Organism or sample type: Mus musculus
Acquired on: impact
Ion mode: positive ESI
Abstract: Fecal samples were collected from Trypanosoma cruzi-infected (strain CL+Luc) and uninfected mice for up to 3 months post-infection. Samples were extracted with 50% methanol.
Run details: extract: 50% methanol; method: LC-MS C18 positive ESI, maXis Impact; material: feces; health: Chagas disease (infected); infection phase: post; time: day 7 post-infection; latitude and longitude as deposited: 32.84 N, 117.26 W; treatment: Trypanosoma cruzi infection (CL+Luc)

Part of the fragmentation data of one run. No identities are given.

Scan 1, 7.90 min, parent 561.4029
<peak_mz>559.362 558.703 558.021 525.851 525.353 175.137 157.126 117.094 99.088 87.048</peak_mz>
<ab>91 31 98 56 100 65 64 90 48 81</ab>

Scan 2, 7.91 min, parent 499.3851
<peak_mz>497.363 497.318 469.370 347.163 89.065</peak_mz>
<ab>100 48 26 22 20</ab>

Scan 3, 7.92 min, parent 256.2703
<peak_mz>256.267 186.190 172.171 116.111 111.084 102.096 88.081 74.066</peak_mz>
<ab>100 1 2 4 1 9 10 2</ab>

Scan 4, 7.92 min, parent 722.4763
<peak_mz>313.202 233.180 186.128 175.136 157.127 133.092 117.095 108.091 99.084 87.047</peak_mz>
<ab>19 40 31 66 19 19 100 27 24 24</ab>

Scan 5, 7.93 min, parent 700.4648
<peak_mz>671.447 233.178 175.137 157.125 117.096 115.081 108.090 103.043 101.101 99.086</peak_mz>
<ab>31 50 100 31 80 35 34 33 24 25</ab>

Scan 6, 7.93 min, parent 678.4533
<peak_mz>642.431 233.177 175.138 157.126 117.096 115.080 108.090 103.043 99.086 87.049</peak_mz>
<ab>43 42 92 53 100 37 67 56 56 58</ab>

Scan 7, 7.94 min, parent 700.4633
<peak_mz>681.404 671.448 389.256 233.178 175.136 157.125 117.095 115.079 108.092 87.049</peak_mz>
<ab>26 32 25 43 73 33 100 39 35 28</ab>

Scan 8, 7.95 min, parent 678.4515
<peak_mz>649.428 637.380 233.177 175.135 157.125 117.095 108.091 103.044 99.084 87.049</peak_mz>
<ab>36 29 57 73 53 100 52 41 36 56</ab>

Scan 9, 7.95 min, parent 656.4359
<peak_mz>620.412 233.180 175.137 157.127 137.111 117.095 115.079 108.090 99.085 87.048</peak_mz>
<ab>43 45 99 60 39 100 32 69 34 50</ab>

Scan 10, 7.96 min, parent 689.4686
<peak_mz>686.933 686.427 681.407 623.363 565.325 507.277 449.235 391.194 175.138 117.096</peak_mz>
<ab>51 57 58 56 49 54 80 83 76 100</ab>

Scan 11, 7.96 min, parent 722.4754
<peak_mz>693.958 639.402 493.267 389.255 175.137 157.109 131.072 117.094 108.091 99.085</peak_mz>
<ab>29 31 30 31 74 55 30 100 41 43</ab>

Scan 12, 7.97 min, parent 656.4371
<peak_mz>627.922 627.427 233.178 175.136 157.126 117.095 108.090 103.044 99.086 87.049</peak_mz>
<ab>38 50 46 76 55 100 62 38 61 39</ab>

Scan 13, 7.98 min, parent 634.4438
<peak_mz>605.408 233.180 175.136 157.126 117.096 115.080 108.091 103.044 99.086 87.049</peak_mz>
<ab>27 39 85 86 100 39 75 32 38 62</ab>

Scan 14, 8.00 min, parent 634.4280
<peak_mz>605.914 605.407 233.178 175.136 157.126 137.111 117.095 108.090 103.043 87.049</peak_mz>
<ab>25 36 34 44 47 27 100 94 44 29</ab>

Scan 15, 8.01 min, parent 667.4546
<peak_mz>665.498 665.421 664.919 664.413 634.409 521.296 405.215 131.074 117.093 103.044</peak_mz>
<ab>91 72 75 100 75 71 67 67 89 95</ab>

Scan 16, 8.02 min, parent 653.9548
<peak_mz>650.942 650.438 627.923 627.426 477.268 175.137 157.124 117.095 108.090 103.043</peak_mz>
<ab>41 64 35 35 34 45 37 100 48 36</ab>

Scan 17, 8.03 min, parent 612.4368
<peak_mz>609.345 233.179 175.139 157.126 137.111 117.097 108.089 103.043 99.084 87.049</peak_mz>
<ab>52 51 99 58 89 82 70 56 72 100</ab>

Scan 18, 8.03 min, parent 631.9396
<peak_mz>629.426 628.418 605.913 605.417 549.326 375.203 175.137 157.127 117.094 115.080</peak_mz>
<ab>35 32 41 44 40 33 41 36 100 34</ab>

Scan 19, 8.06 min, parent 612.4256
<peak_mz>609.341 583.393 279.236 175.139 157.126 117.096 115.081 108.090 103.043 87.049</peak_mz>
<ab>52 55 88 69 78 100 79 84 47 62</ab>

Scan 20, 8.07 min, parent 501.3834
<peak_mz>501.380 499.369 498.370</peak_mz>
<ab>100 12 3</ab>

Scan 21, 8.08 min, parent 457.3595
<peak_mz>191.111 166.100 165.095 162.140 162.026 161.137 149.100 135.121 107.093 93.074</peak_mz>
<ab>6 9 100 5 22 5 5 4 4 5</ab>

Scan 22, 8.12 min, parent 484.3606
<peak_mz>484.354 482.370 482.329 481.364 323.288 322.280 321.279 190.092 186.069 165.096</peak_mz>
<ab>100 4 2 7 2 15 64 1 1 2</ab>

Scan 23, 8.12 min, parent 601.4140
<peak_mz>599.430 563.342 505.300 447.258 389.219 338.211 337.208 325.213 319.196 140.071</peak_mz>
<ab>81 31 37 29 25 20 100 27 36 31</ab>

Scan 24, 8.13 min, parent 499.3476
<peak_mz>499.341 497.360 497.324 483.345 482.337 481.328 276.174 203.073 189.130 177.093</peak_mz>
<ab>100 3 4 1 1 2 1 1 1 1</ab>

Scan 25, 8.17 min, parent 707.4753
<peak_mz>405.213 233.178 175.136 157.126 137.113 117.096 108.091 103.044 99.086 87.049</peak_mz>
<ab>29 39 73 48 37 100 38 34 31 40</ab>

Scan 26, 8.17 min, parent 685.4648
<peak_mz>656.441 233.177 186.129 175.136 157.126 117.096 115.081 108.090 99.085 87.049</peak_mz>
<ab>41 55 30 75 57 100 33 65 44 54</ab>

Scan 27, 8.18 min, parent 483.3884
<peak_mz>483.383 481.364 481.252 480.316 465.373 453.376 451.357 399.326 321.277 175.149</peak_mz>
<ab>100 26 4 3 2 2 1 4 10 1</ab>

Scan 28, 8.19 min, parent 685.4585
<peak_mz>656.947 656.444 233.178 175.137 157.126 137.111 117.095 115.081 108.090 87.049</peak_mz>
<ab>29 31 31 60 49 28 100 33 44 38</ab>

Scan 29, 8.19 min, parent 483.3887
<peak_mz>483.382 481.367 481.292 480.316 454.375 453.369 399.325 322.282 321.280 187.039</peak_mz>
<ab>100 15 2 3 2 5 2 3 16 1</ab>

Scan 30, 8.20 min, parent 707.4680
<peak_mz>707.458 704.458 389.253 175.136 157.126 133.089 131.074 117.095 115.079 99.086</peak_mz>
<ab>100 2 2 4 2 2 2 6 2 2</ab>

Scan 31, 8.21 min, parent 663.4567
<peak_mz>661.467 634.433 233.178 175.137 157.127 137.111 117.095 108.091 99.083 87.050</peak_mz>
<ab>54 46 36 67 54 37 93 100 48 74</ab>

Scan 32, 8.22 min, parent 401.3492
<peak_mz>401.345 383.334 299.241 177.131 149.136 135.122 123.084 109.069 97.070 95.090</peak_mz>
<ab>41 27 15 11 11 11 19 100 68 11</ab>

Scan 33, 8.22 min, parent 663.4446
<peak_mz>661.454 634.429 491.286 233.178 175.137 157.127 117.095 108.091 99.085 87.050</peak_mz>
<ab>49 28 27 31 36 49 100 69 46 44</ab>

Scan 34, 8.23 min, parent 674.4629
<peak_mz>671.427 670.924 651.393 535.313 477.271 361.187 205.112 175.137 117.096 87.049</peak_mz>
<ab>67 51 45 100 59 35 41 78 45 38</ab>

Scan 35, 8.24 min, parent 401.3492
<peak_mz>401.345 383.333 299.240 147.121 123.085 121.105 109.106 109.069 97.070 95.090</peak_mz>
<ab>28 20 13 10 16 10 9 100 61 9</ab>

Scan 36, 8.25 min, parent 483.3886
<peak_mz>483.382 481.368 480.300 321.281 109.105</peak_mz>
<ab>100 59 5 8 5</ab>

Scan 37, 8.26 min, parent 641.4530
<peak_mz>612.419 581.381 313.203 175.137 157.127 117.095 115.078 108.090 99.084 87.050</peak_mz>
<ab>52 57 35 88 70 100 44 57 36 94</ab>

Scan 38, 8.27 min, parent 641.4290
<peak_mz>641.421 612.918 612.418 581.380 233.180 175.137 157.123 117.097 108.091 99.084</peak_mz>
<ab>100 3 3 3 1 3 1 3 2 3</ab>

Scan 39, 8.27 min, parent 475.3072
<peak_mz>473.322 419.239 364.180 363.175 308.117 307.112 269.060 252.052 251.050 165.095</peak_mz>
<ab>5 8 27 85 20 100 5 12 76 6</ab>

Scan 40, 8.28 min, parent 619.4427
<peak_mz>617.437 583.393 558.020 540.007 477.991 337.245 175.139 117.095 108.090 87.049</peak_mz>
<ab>24 39 38 100 37 22 42 35 26 30</ab>

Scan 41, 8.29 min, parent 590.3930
<peak_mz>590.386 587.036 583.334 567.701 555.384 554.878 554.376 447.288 176.993 115.079</peak_mz>
<ab>100 5 7 6 8 28 45 4 4 4</ab>

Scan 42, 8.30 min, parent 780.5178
<peak_mz>233.180 186.125 175.136 157.126 157.109 117.095 115.080 108.090 99.085 87.048</peak_mz>
<ab>51 24 100 41 26 92 25 55 34 20</ab>

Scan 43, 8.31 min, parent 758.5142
<peak_mz>233.178 186.129 175.137 157.125 137.111 117.095 115.081 108.089 99.084 87.048</peak_mz>
<ab>33 28 79 43 35 100 32 60 29 24</ab>

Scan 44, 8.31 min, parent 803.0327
<peak_mz>803.021 505.333 447.291 389.254 233.178 175.136 157.124 157.108 117.096 99.085</peak_mz>
<ab>100 3 3 4 5 9 4 3 8 6</ab>

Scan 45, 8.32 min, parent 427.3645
<peak_mz>219.140 205.124 203.108 191.110 177.095 166.098 165.095 163.116 149.099 83.091</peak_mz>
<ab>5 14 6 12 11 16 100 8 11 4</ab>

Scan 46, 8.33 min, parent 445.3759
<peak_mz>427.361 205.127 203.112 191.111 177.094 175.115 166.097 165.094 163.114 149.100</peak_mz>
<ab>11 19 9 16 11 7 12 100 7 17</ab>

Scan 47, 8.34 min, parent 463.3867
<peak_mz>428.362 427.358 205.126 203.110 191.110 177.094 166.098 165.095 163.115 149.101</peak_mz>
<ab>10 25 19 9 12 11 11 100 10 11</ab>

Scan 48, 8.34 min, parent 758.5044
<peak_mz>186.129 175.136 157.127 133.090 117.096 115.079 108.091 103.044 99.086 87.049</peak_mz>
<ab>30 83 34 32 100 31 38 33 30 33</ab>

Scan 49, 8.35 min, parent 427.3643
<peak_mz>219.140 205.124 203.107 191.112 177.095 166.099 165.095 163.115 149.100 137.101</peak_mz>
<ab>5 16 6 12 11 11 100 9 16 8</ab>

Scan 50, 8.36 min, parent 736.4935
<peak_mz>637.378 389.255 233.177 186.128 175.136 157.127 117.096 115.080 108.090 87.049</peak_mz>
<ab>26 29 45 37 59 47 100 33 31 27</ab>

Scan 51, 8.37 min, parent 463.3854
<peak_mz>428.362 427.360 231.140 205.125 203.111 191.109 177.095 166.097 165.094 149.100</peak_mz>
<ab>10 19 9 21 9 10 11 12 100 17</ab>

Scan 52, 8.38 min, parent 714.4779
<peak_mz>685.468 447.295 233.177 175.136 157.126 117.095 115.079 108.090 99.084 87.049</peak_mz>
<ab>39 35 39 88 46 100 52 57 34 39</ab>

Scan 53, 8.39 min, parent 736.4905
<peak_mz>695.415 389.253 313.201 186.129 175.137 157.125 117.095 108.091 99.084 87.048</peak_mz>
<ab>26 26 22 24 43 39 100 29 24 23</ab>

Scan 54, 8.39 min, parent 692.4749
<peak_mz>663.447 233.179 175.136 157.126 117.095 115.080 108.089 103.044 99.084 87.049</peak_mz>
<ab>22 24 50 42 100 43 57 29 37 29</ab>

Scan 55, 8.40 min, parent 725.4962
<peak_mz>723.802 723.456 722.454 637.376 405.211 306.283 175.138 157.127 117.096 103.043</peak_mz>
<ab>96 88 68 56 44 51 61 46 100 45</ab>

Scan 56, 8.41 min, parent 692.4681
<peak_mz>663.451 233.178 175.135 157.124 137.110 117.095 115.080 108.091 99.085 87.049</peak_mz>
<ab>38 38 65 68 36 100 41 37 37 63</ab>

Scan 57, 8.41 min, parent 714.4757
<peak_mz>709.431 447.297 419.224 389.248 233.177 175.136 157.109 117.095 103.042 99.084</peak_mz>
<ab>31 37 35 34 47 68 36 100 34 51</ab>

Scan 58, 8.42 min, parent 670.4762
<peak_mz>641.435 615.408 233.176 175.137 157.127 117.095 115.078 108.091 99.086 87.049</peak_mz>
<ab>23 39 36 100 70 86 41 91 38 29</ab>

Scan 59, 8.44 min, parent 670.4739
<peak_mz>233.176 175.137 157.124 117.096 115.080 108.091 103.045 99.086 89.064 87.049</peak_mz>
<ab>30 60 50 100 34 76 27 26 22 72</ab>

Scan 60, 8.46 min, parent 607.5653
<peak_mz>370.358 369.354 285.260 205.197 203.184 189.168 163.152 149.136 135.120 109.106</peak_mz>
<ab>35 100 12 12 12 16 13 17 12 14</ab>

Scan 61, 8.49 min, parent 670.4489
<peak_mz>670.439 641.926 641.440 610.072 447.263 389.246 389.220 175.137 157.111 117.096</peak_mz>
<ab>100 1 3 1 1 1 1 2 1 2</ab>

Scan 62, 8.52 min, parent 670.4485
<peak_mz>670.441 641.942 641.442 610.749 610.415 610.082 505.308 389.218 175.137 117.095</peak_mz>
<ab>100 2 3 2 3 5 2 2 2 4</ab>

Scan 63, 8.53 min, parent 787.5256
<peak_mz>787.516 233.179 186.128 175.136 157.128 157.108 117.096 115.082 108.089 87.049</peak_mz>
<ab>100 3 2 4 2 2 6 2 2 2</ab>

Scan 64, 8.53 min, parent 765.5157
<peak_mz>579.339 233.178 186.129 175.137 157.126 117.096 115.079 108.091 99.085 87.050</peak_mz>
<ab>33 36 40 78 39 100 36 76 51 37</ab>

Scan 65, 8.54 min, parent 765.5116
<peak_mz>765.501 389.256 175.137 157.126 117.096 115.080 108.091 103.044 99.085 87.050</peak_mz>
<ab>100 2 5 3 5 2 4 1 2 2</ab>

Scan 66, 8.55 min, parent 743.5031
<peak_mz>233.178 186.127 175.137 157.127 137.112 117.096 115.080 108.091 99.085 87.049</peak_mz>
<ab>59 29 88 66 34 100 35 91 42 56</ab>

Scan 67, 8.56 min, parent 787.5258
<peak_mz>787.514 447.294 389.254 233.177 186.128 175.137 158.081 157.127 117.094 108.092</peak_mz>
<ab>100 3 3 3 3 9 3 3 7 3</ab>

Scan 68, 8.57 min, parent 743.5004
<peak_mz>709.435 389.253 233.177 175.137 157.127 157.107 117.096 108.091 99.086 87.049</peak_mz>
<ab>34 34 39 80 54 27 100 52 53 26</ab>

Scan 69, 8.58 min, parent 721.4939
<peak_mz>718.119 389.255 233.177 175.138 157.127 117.095 115.080 108.091 103.043 87.049</peak_mz>
<ab>34 30 48 61 49 82 40 100 28 48</ab>

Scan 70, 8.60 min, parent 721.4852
<peak_mz>718.458 433.240 389.250 233.177 175.137 157.128 117.096 108.090 99.085 87.048</peak_mz>
<ab>36 27 31 51 84 62 100 50 43 55</ab>

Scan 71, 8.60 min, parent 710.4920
<peak_mz>707.482 665.411 607.366 549.326 491.285 433.241 175.137 117.096 115.080 103.043</peak_mz>
<ab>40 51 59 53 55 100 47 76 38 53</ab>

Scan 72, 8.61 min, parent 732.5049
<peak_mz>729.470 728.966 728.797 419.226 306.283 233.178 175.137 117.095 115.080 108.090</peak_mz>
<ab>87 45 38 31 78 30 47 100 34 32</ab>

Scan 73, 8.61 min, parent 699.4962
<peak_mz>306.282 233.173 175.137 157.126 133.091 117.094 115.078 108.091 99.085 87.050</peak_mz>
<ab>42 49 97 77 49 100 55 53 56 68</ab>

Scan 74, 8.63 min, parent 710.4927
<peak_mz>665.411 607.364 549.327 491.283 433.241 375.205 175.135 157.125 117.095 115.079</peak_mz>
<ab>60 66 69 61 64 57 59 59 100 62</ab>

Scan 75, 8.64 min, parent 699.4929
<peak_mz>697.753 697.419 697.085 639.761 306.282 233.178 175.137 117.094 108.090 87.050</peak_mz>
<ab>48 65 48 52 85 46 93 100 61 49</ab>

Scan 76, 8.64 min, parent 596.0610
<peak_mz>563.373 505.338 462.280 447.293 233.180 175.137 157.125 133.090 117.095 87.050</peak_mz>
<ab>40 28 34 35 25 33 31 35 100 34</ab>

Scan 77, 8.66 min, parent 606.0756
<peak_mz>604.400 603.405 505.345 481.265 447.297 389.254 175.136 117.096 99.084 87.049</peak_mz>
<ab>76 67 65 65 78 63 96 100 49 52</ab>

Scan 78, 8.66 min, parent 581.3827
<peak_mz>505.337 447.298 397.367 389.254 371.246 331.214 175.137 133.089 117.095 99.086</peak_mz>
<ab>35 39 32 51 34 30 29 30 100 27</ab>

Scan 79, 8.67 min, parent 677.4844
<peak_mz>675.433 674.765 674.433 674.097 175.135 157.127 137.111 117.096 108.090 87.049</peak_mz>
<ab>22 34 100 52 24 30 20 38 23 31</ab>

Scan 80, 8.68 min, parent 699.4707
<peak_mz>697.080 670.958 670.456 389.217 306.280 233.178 157.125 117.096 99.085 87.049</peak_mz>
<ab>48 100 81 45 44 52 53 54 59 44</ab>

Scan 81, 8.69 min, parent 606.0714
<peak_mz>606.063 604.422 604.362 603.399 491.302 447.294 175.139 157.125 133.089 117.095</peak_mz>
<ab>100 4 5 3 3 4 3 4 3 6</ab>

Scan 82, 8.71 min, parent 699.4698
<peak_mz>699.460 697.419 670.964 670.451 639.767 639.428 447.297 175.135 157.127 117.096</peak_mz>
<ab>100 2 2 2 2 2 2 3 2 3</ab>

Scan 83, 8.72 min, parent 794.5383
<peak_mz>792.182 791.844 791.518 389.251 233.177 175.137 157.125 117.094 115.080 108.091</peak_mz>
<ab>40 49 43 44 52 94 44 100 37 61</ab>

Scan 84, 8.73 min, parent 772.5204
<peak_mz>419.228 389.253 233.179 175.137 157.127 117.096 115.079 108.090 99.084 87.049</peak_mz>
<ab>24 26 42 85 43 100 48 51 34 44</ab>

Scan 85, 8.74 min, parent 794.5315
<peak_mz>794.522 791.847 791.517 447.293 389.253 175.137 157.125 117.095 108.091 99.085</peak_mz>
<ab>100 2 2 2 2 4 3 6 2 2</ab>

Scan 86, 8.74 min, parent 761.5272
<peak_mz>759.515 759.012 758.498 757.985 709.434 651.396 593.354 535.311 175.138 117.096</peak_mz>
<ab>55 66 100 53 79 68 54 54 60 57</ab>

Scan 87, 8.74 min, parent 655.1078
<peak_mz>653.403 652.405 596.070 595.730 595.401 505.336 447.294 175.136 133.090 117.095</peak_mz>
<ab>45 62 57 58 57 41 43 97 58 100</ab>

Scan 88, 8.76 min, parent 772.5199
<peak_mz>772.509 233.179 186.129 175.136 157.126 117.095 115.079 108.090 103.044 99.083</peak_mz>
<ab>100 2 2 3 2 4 2 2 2 2</ab>

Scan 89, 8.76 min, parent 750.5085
<peak_mz>748.489 748.156 747.822 747.487 175.138 157.127 117.096 115.080 108.090 99.085</peak_mz>
<ab>29 74 100 97 24 16 31 14 29 16</ab>

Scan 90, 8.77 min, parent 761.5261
<peak_mz>759.853 759.522 759.007 758.497 757.986 651.395 175.135 117.096 103.045 99.086</peak_mz>
<ab>47 53 64 100 62 50 46 55 46 58</ab>

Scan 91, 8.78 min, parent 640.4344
<peak_mz>638.714 638.394 638.063 637.398 447.299 389.251 175.136 157.129 133.090 117.096</peak_mz>
<ab>42 46 52 70 66 61 77 52 73 100</ab>

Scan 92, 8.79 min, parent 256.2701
<peak_mz>256.267 238.256 98.102 97.108 84.085 83.091 81.076 70.072 69.074</peak_mz>
<ab>100 20 3 3 18 10 5 11 3</ab>

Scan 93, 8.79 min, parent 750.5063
<peak_mz>748.822 748.490 748.156 747.820 747.486 389.250 175.136 117.094 115.079 108.091</peak_mz>
<ab>18 35 78 100 83 11 16 22 11 13</ab>

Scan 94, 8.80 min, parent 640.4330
<peak_mz>638.709 638.398 583.337 520.311 505.336 447.298 175.137 117.095 99.084 87.049</peak_mz>
<ab>55 50 45 47 52 60 100 80 52 63</ab>

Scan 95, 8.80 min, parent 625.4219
<peak_mz>623.396 623.035 622.030 558.018 540.009 475.995 447.294 175.136 117.095 87.048</peak_mz>
<ab>5 23 100 8 12 6 6 7 8 5</ab>

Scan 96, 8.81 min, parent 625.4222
<peak_mz>623.393 623.036 622.028 597.343 540.002 477.991 175.137 157.127 133.090 117.095</peak_mz>
<ab>7 20 100 5 11 6 5 5 6 11</ab>

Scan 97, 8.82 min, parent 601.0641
<peak_mz>581.379 447.296 389.245 313.198 175.137 133.090 117.094 115.078 99.083 89.066</peak_mz>
<ab>53 100 50 49 60 66 61 50 48 67</ab>

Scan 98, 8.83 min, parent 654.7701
<peak_mz>563.377 505.336 447.291 389.253 313.201 175.137 157.127 133.091 117.095 108.091</peak_mz>
<ab>40 56 45 56 32 65 36 39 100 42</ab>

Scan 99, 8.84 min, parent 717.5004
<peak_mz>714.476 679.426 621.384 563.339 505.300 447.256 389.215 233.178 175.136 117.095</peak_mz>
<ab>54 63 71 59 69 88 79 55 100 98</ab>

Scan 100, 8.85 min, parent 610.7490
<peak_mz>608.383 608.058 505.334 447.293 437.239 389.250 175.137 117.095 99.084 87.049</peak_mz>
<ab>65 53 51 68 56 60 58 100 58 54</ab>

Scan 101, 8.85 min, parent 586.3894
<peak_mz>505.331 389.252 377.187 371.247 313.201 299.140 233.175 175.137 117.096 108.091</peak_mz>
<ab>38 51 37 37 30 58 35 65 100 32</ab>

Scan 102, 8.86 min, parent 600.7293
<peak_mz>505.333 447.294 389.248 331.211 313.204 175.138 117.096 115.079 103.043 87.048</peak_mz>
<ab>30 40 47 40 31 67 100 33 28 33</ab>

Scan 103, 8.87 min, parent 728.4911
<peak_mz>728.482 699.486 505.334 447.296 389.254 233.178 175.137 157.127 117.095 108.091</peak_mz>
<ab>100 2 2 3 2 2 5 2 5 2</ab>

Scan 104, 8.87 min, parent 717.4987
<peak_mz>679.429 621.384 563.350 505.300 447.257 389.220 175.137 157.126 117.095 117.059</peak_mz>
<ab>69 100 65 65 97 68 81 48 82 79</ab>

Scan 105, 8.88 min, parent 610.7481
<peak_mz>609.036 608.384 505.342 447.294 389.251 175.134 133.090 117.095 89.064 87.048</peak_mz>
<ab>33 34 43 37 46 33 39 100 28 29</ab>

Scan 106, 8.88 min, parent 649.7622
<peak_mz>647.439 389.249 177.117 175.139 133.090 117.096 115.080 108.091 99.084 87.050</peak_mz>
<ab>50 42 34 72 46 100 60 66 39 57</ab>

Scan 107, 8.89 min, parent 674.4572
<peak_mz>672.744 671.958 671.459 670.959 615.081 614.749 133.089 117.095 115.079 99.085</peak_mz>
<ab>22 20 85 100 28 26 25 26 19 26</ab>

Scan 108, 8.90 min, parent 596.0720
<peak_mz>509.296 447.290 389.251 175.135 157.126 133.090 117.094 115.080 99.085 87.048</peak_mz>
<ab>47 74 56 61 50 59 100 61 49 45</ab>

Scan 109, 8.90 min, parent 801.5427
<peak_mz>447.288 389.252 233.178 186.127 175.136 157.125 157.109 117.096 108.091 99.085</peak_mz>
<ab>27 35 51 27 100 50 46 100 48 44</ab>

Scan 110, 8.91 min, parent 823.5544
<peak_mz>823.542 767.497 767.164 447.293 233.177 175.137 117.095 115.079 108.090 87.050</peak_mz>
<ab>100 2 2 2 2 3 2 2 2 2</ab>

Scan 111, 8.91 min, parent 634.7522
<peak_mz>505.327 447.291 233.178 175.137 157.125 133.089 117.095 115.080 103.043 87.050</peak_mz>
<ab>43 38 82 72 63 51 99 100 51 38</ab>

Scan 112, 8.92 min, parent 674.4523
<peak_mz>674.443 672.405 671.960 671.463 670.961 615.081 614.751 447.294 133.090 117.094</peak_mz>
<ab>100 6 4 11 20 7 4 4 4 5</ab>

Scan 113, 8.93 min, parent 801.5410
<peak_mz>801.530 447.296 313.203 175.137 157.126 117.095 115.080 108.089 99.085 87.050</peak_mz>
<ab>100 1 1 3 1 4 2 2 1 1</ab>

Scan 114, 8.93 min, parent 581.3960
<peak_mz>563.378 523.312 465.270 447.296 389.253 349.187 299.141 133.091 117.097 87.049</peak_mz>
<ab>15 16 18 18 24 14 100 18 27 16</ab>

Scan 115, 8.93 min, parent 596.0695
<peak_mz>505.335 447.292 389.246 310.312 157.124 133.087 117.095 115.079 103.044 87.047</peak_mz>
<ab>83 89 90 48 52 45 100 54 49 47</ab>

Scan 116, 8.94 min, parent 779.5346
<peak_mz>505.335 447.297 389.255 233.180 175.136 157.127 117.095 115.079 108.090 87.049</peak_mz>
<ab>26 32 40 59 83 62 100 52 46 39</ab>

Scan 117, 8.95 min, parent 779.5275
<peak_mz>779.517 505.336 389.252 233.178 175.136 157.125 117.096 115.080 108.090 99.085</peak_mz>
<ab>100 1 2 2 3 2 5 2 3 2</ab>

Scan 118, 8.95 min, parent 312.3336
<peak_mz>312.330 270.282 196.069 121.031 120.050 98.062 88.081</peak_mz>
<ab>100 2 2 4 4 2 13</ab>
